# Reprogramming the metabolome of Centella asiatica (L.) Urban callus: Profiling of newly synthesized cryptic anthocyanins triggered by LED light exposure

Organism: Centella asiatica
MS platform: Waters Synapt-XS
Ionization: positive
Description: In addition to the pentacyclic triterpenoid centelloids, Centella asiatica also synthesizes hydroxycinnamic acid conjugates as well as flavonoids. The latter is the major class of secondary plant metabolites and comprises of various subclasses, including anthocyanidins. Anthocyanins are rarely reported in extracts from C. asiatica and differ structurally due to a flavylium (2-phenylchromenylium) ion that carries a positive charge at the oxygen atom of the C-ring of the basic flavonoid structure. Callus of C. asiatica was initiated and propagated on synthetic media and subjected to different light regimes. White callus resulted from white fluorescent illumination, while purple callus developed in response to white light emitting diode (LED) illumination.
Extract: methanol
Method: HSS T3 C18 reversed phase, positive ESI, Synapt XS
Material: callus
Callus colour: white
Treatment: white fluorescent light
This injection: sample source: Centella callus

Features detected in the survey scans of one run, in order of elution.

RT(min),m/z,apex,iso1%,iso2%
10.34,551.191,3.2e3,25,-
10.35,481.156,5.8e3,27,6
10.36,499.168,1.0e3,22,-
10.38,587.230,2.7e3,-,-
10.41,513.186,1.4e3,33,-
10.41,531.199,4.0e3,25,5
10.43,548.167,7.4e2,-,-
10.46,437.148,8.3e2,24,-
10.46,195.084,4.1e3,-,-
10.46,634.236,1.7e3,35,10
10.46,181.067,7.7e2,-,-
10.46,617.208,7.4e3,31,8
10.46,177.072,5.6e3,9,-
10.46,1233.407,4.5e3,68,22
10.46,163.054,1.7e3,12,-
10.46,1235.435,9.3e2,26,12
10.46,441.142,7.8e2,20,-
10.46,455.161,7.4e2,19,-
10.47,423.131,1.4e3,22,-
10.47,599.195,9.2e2,-,-
10.47,639.190,8.6e2,33,-
10.51,249.134,1.4e3,22,-
10.58,405.119,7.1e3,20,3
10.58,602.207,1.3e3,29,12
10.58,585.179,1.0e3,36,-
10.70,460.223,1.8e3,25,6
10.71,465.180,4.6e3,20,4
10.72,435.166,1.0e4,19,-
10.72,430.210,7.2e3,18,4
10.72,377.158,9.6e2,29,-
10.73,451.143,7.4e2,-,-
10.76,556.328,1.3e3,-,-
10.81,387.143,1.3e3,-,-
10.82,171.165,7.2e2,-,-
10.84,437.148,5.1e3,18,4
10.84,653.209,7.2e2,35,10
10.84,613.211,1.3e3,31,11
10.84,177.072,8.8e2,-,-
10.84,419.208,7.5e2,28,-
10.85,631.224,2.2e3,34,7
10.85,177.071,7.3e2,-,-
10.88,545.216,2.7e3,29,8
10.88,527.202,2.5e3,24,-
10.93,446.316,1.1e3,-,-
10.94,468.299,7.0e2,27,-
10.96,480.288,7.3e2,-,-
10.96,485.245,1.0e3,30,-
11.00,325.257,1.0e3,-,-
11.02,653.209,8.1e2,-,-
11.03,177.071,1.4e3,-,-
11.03,631.223,1.1e3,28,10
11.03,648.251,8.1e2,33,19
11.03,195.083,8.1e2,-,-
11.14,865.400,9.5e2,-,-
11.14,865.410,1.1e3,40,16
11.19,419.208,9.2e2,31,-
11.19,835.393,1.3e3,47,-
11.23,615.318,7.2e2,32,-
11.48,219.194,1.1e3,17,-
11.48,264.258,8.4e2,25,-
11.77,526.307,1.5e3,-,-
11.85,244.214,7.6e2,-,-
11.85,226.201,7.6e2,-,-
11.85,244.212,7.2e2,-,-
11.88,425.217,6.9e3,18,-
11.88,420.261,5.1e3,19,4
11.88,441.192,7.8e2,-,-
12.66,228.218,7.9e2,20,-
12.67,228.216,8.7e2,18,-
12.71,242.306,1.0e4,14,-
12.78,343.328,1.3e3,-,-
12.78,343.326,1.1e3,-,-
12.80,279.119,2.5e3,15,-
12.83,199.199,1.0e3,-,-
12.83,158.168,1.1e4,9,-
12.99,225.217,1.2e3,-,-
13.47,304.327,7.8e3,20,2
13.97,402.395,1.0e3,-,-
14.03,332.361,4.1e3,28,-
14.18,354.304,9.8e2,-,-
14.24,398.323,2.3e3,24,4
14.24,376.340,1.0e3,23,-
14.24,398.326,2.3e3,24,4
14.25,701.437,1.0e3,42,10
14.26,420.371,1.1e3,23,-
14.26,442.355,2.2e3,-,-
14.26,327.409,7.1e2,-,-
14.27,326.408,3.7e3,16,-
14.28,486.384,9.0e2,24,-
14.28,464.400,8.9e2,27,-
14.29,575.556,7.7e2,45,-
14.44,200.218,9.1e2,-,-
14.45,520.385,7.9e2,39,-
14.51,359.273,8.5e2,-,-
14.51,354.316,7.1e2,-,-
14.61,520.387,8.0e2,-,-
14.65,398.260,1.4e3,19,-
14.65,439.293,7.7e2,32,-
14.82,204.158,1.3e3,-,-
15.01,248.191,7.0e2,-,-
15.09,709.544,7.1e2,-,-
15.16,470.385,8.1e2,34,-
15.16,421.271,2.6e3,21,-
15.16,399.286,1.9e3,17,-
15.16,426.358,1.1e3,-,-
15.17,709.550,8.2e2,-,-
15.21,611.920,9.9e2,70,-
15.21,611.912,1.0e3,69,-
15.21,587.420,8.8e2,69,-
15.22,589.898,1.1e3,69,-
15.22,565.405,7.6e2,68,-
15.22,567.884,1.4e3,57,-
15.22,568.381,8.4e2,45,-
15.23,545.868,1.6e3,56,-
15.23,543.392,9.7e2,51,-
15.24,523.853,1.4e3,55,-
15.25,501.837,7.9e2,59,-
15.30,279.186,5.1e4,14,2
15.30,205.105,3.9e3,12,-
15.30,149.037,1.9e3,-,-
15.30,301.167,2.6e3,17,-
15.30,342.199,1.7e3,20,-
15.33,248.192,7.2e2,-,-
15.46,247.189,4.4e3,-,-
15.47,165.129,7.1e2,-,-
15.47,359.273,9.5e2,-,-
15.55,354.317,8.0e2,-,-
15.61,527.353,7.9e2,28,-
15.62,375.283,9.5e2,-,-
15.64,419.315,9.2e2,23,-
15.65,463.344,8.8e2,26,-
15.72,709.542,9.7e2,-,-
15.75,270.303,1.7e3,23,-
15.80,687.557,9.2e2,42,-
15.80,711.554,6.9e2,-,-
15.83,600.532,7.3e2,-,-
15.83,600.558,7.0e2,58,-
15.84,512.462,1.1e3,-,-
15.84,556.492,8.9e2,35,-
15.85,575.556,4.0e3,40,-
15.85,599.558,1.5e3,-,-
15.85,600.540,7.5e2,-,-
15.85,468.432,1.5e3,28,6
15.85,424.402,9.4e2,26,-
15.89,996.697,8.1e2,55,-
15.90,908.638,1.3e3,-,-
15.90,952.667,1.0e3,57,25
15.92,275.282,7.8e2,-,-
15.92,864.604,9.8e2,60,-
15.93,319.314,8.0e2,19,-
15.93,600.556,7.2e2,-,-
15.93,820.577,8.0e2,47,-
15.93,363.344,7.7e2,24,-
15.95,166.113,8.1e2,-,-
15.98,251.069,1.6e3,-,-
15.98,292.100,1.6e3,20,-
15.99,279.119,3.4e3,-,-
15.99,267.292,9.8e2,-,-
16.02,171.165,7.8e2,-,-
17.98,228.029,1.2e3,-,-
17.98,186.997,1.1e3,-,-
17.98,359.273,9.6e2,-,-
17.98,247.189,2.3e5,15,-
17.98,226.972,3.5e3,-,-
17.98,289.204,3.4e3,18,-
17.98,225.156,3.3e3,-,-
17.98,206.159,2.9e3,-,-
17.98,183.141,2.4e3,-,-
17.98,432.207,1.8e3,-,-
17.98,365.137,1.6e3,-,-
17.98,166.129,1.3e3,-,-
17.98,330.233,1.1e3,-,-
17.98,353.252,8.0e2,-,-
17.99,165.128,1.4e4,-,-
17.99,224.171,7.6e3,-,-
17.99,370.278,5.3e3,21,-
17.99,288.219,3.9e3,-,-
17.99,230.160,3.4e3,15,-
17.99,265.201,2.5e3,-,-
17.99,207.144,1.2e3,-,-
17.99,271.191,9.5e2,-,-
17.99,276.217,8.6e2,-,-
17.99,709.543,8.3e2,-,-
17.99,166.114,8.6e2,-,-
18.00,208.059,1.9e3,9,-
18.00,185.001,1.7e3,11,-
18.00,575.554,1.6e3,34,-
18.00,151.048,9.9e2,-,-
18.01,167.028,2.4e3,-,-
18.01,226.033,2.1e3,17,37
18.13,279.119,1.8e3,18,-
18.44,279.119,1.1e3,-,-
18.98,279.118,1.4e3,25,-
19.15,279.118,1.1e3,-,-
19.68,279.118,1.6e3,18,-
